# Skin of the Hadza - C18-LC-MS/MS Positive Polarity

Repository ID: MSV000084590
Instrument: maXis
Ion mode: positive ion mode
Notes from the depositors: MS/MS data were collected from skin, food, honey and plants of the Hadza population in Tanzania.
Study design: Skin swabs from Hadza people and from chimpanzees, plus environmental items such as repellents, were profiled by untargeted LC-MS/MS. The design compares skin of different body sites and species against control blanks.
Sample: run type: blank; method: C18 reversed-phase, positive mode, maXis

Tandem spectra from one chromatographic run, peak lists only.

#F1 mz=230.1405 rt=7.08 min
87.045|93
145.948|43
149.082|60
152.846|8
172.095|62
181.019|8
213.977|33
214.809|62
220.190|22
230.138|100

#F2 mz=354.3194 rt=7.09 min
75.026|21
95.012|19
97.101|33
107.971|20
115.150|20
117.086|14
127.098|18
129.071|20
129.105|18
135.079|18
137.123|21
142.118|28
145.106|17
147.087|26
150.101|20
158.079|15
167.060|15
177.129|19
241.137|24
246.233|14
251.120|13
271.155|18
295.284|15
313.197|17
313.309|15
331.305|40
331.351|15
332.300|19
333.312|17
336.306|15
337.282|19
337.320|16
338.157|16
340.336|14
349.318|18
354.318|100

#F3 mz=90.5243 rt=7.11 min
88.025|100
88.526|53

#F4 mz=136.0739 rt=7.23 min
118.968|20
136.074|100

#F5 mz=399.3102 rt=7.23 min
107.967|4
162.000|7
167.929|9
168.009|1
172.098|5
180.938|5
186.883|5
194.128|6
210.111|6
224.184|7
238.117|5
255.128|6
274.844|6
297.138|7
354.166|5
356.227|7
357.150|7
357.301|2
372.019|3
374.897|1
375.163|5
384.325|6
397.414|7
399.309|100

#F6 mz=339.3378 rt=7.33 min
87.054|71
111.083|70
135.087|100
156.988|78
162.902|62
163.148|65
170.155|44
181.192|68
184.162|60
191.998|25
192.993|40
197.069|84
203.998|67
221.235|87
224.848|62
226.063|68
230.265|8
239.159|36
261.265|57
283.176|73
284.191|70
291.229|73
292.268|67
293.244|81
299.704|70
301.144|90
303.310|86
305.288|54
310.182|81
319.310|65
321.324|56
337.302|48
339.339|84

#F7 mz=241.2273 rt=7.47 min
75.053|61
86.105|38
90.974|48
113.129|51
129.100|51
172.095|43
173.106|36
185.069|9
187.168|29
197.113|38
198.220|38
210.059|46
213.104|43
225.006|23
241.229|100

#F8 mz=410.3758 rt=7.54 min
82.022|34
123.115|24
141.091|28
184.170|25
185.167|21
195.122|28
208.206|18
210.155|26
212.076|21
217.194|20
217.886|27
225.040|32
239.098|25
239.224|26
252.945|21
267.137|30
270.086|30
283.180|23
291.997|20
303.302|30
319.904|19
344.221|24
348.316|28
349.334|23
351.351|35
358.298|21
359.349|17
371.338|21
376.325|23
391.347|25
392.342|29
393.343|18
394.351|27
408.293|26
408.405|24
410.380|100

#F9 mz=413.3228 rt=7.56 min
150.977|14
156.944|5
161.078|9
180.920|2
218.197|6
224.078|11
225.159|10
267.024|4
285.833|11
288.154|12
315.150|5
324.855|10
329.173|6
333.066|9
335.112|9
337.891|12
339.340|14
345.236|13
347.890|8
349.312|12
350.342|9
357.162|13
372.335|10
373.325|14
389.214|11
392.378|7
394.365|14
396.421|10
397.217|9
400.417|7
405.281|13
411.114|15
411.271|13
411.360|12
411.420|9
413.322|100

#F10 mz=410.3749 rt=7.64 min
82.947|42
83.021|28
113.094|34
163.151|33
171.145|34
195.176|29
209.167|28
217.235|22
224.080|31
226.961|35
245.130|25
270.096|39
278.243|24
282.271|24
297.235|32
298.333|26
320.292|32
326.876|30
338.337|22
339.336|24
346.305|27
347.916|28
348.327|34
351.287|24
358.320|29
362.271|24
362.339|26
364.356|23
375.317|28
376.319|100
377.335|37
391.346|30
392.369|36
393.343|23
408.268|27
410.371|57

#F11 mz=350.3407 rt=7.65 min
103.084|16
121.110|11
123.117|11
141.105|8
153.127|12
163.154|13
189.165|12
196.205|10
197.170|11
205.195|7
212.073|1
227.204|12
231.126|12
237.192|9
238.222|9
245.890|1
261.252|10
261.818|7
293.119|11
304.261|6
305.239|7
306.311|9
311.079|8
321.308|8
342.805|13
348.097|3
350.342|100

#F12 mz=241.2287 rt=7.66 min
82.945|28
113.136|20
122.069|24
126.055|39
130.099|28
153.141|51
159.023|18
172.095|49
184.213|43
220.024|4
224.208|32
241.227|100
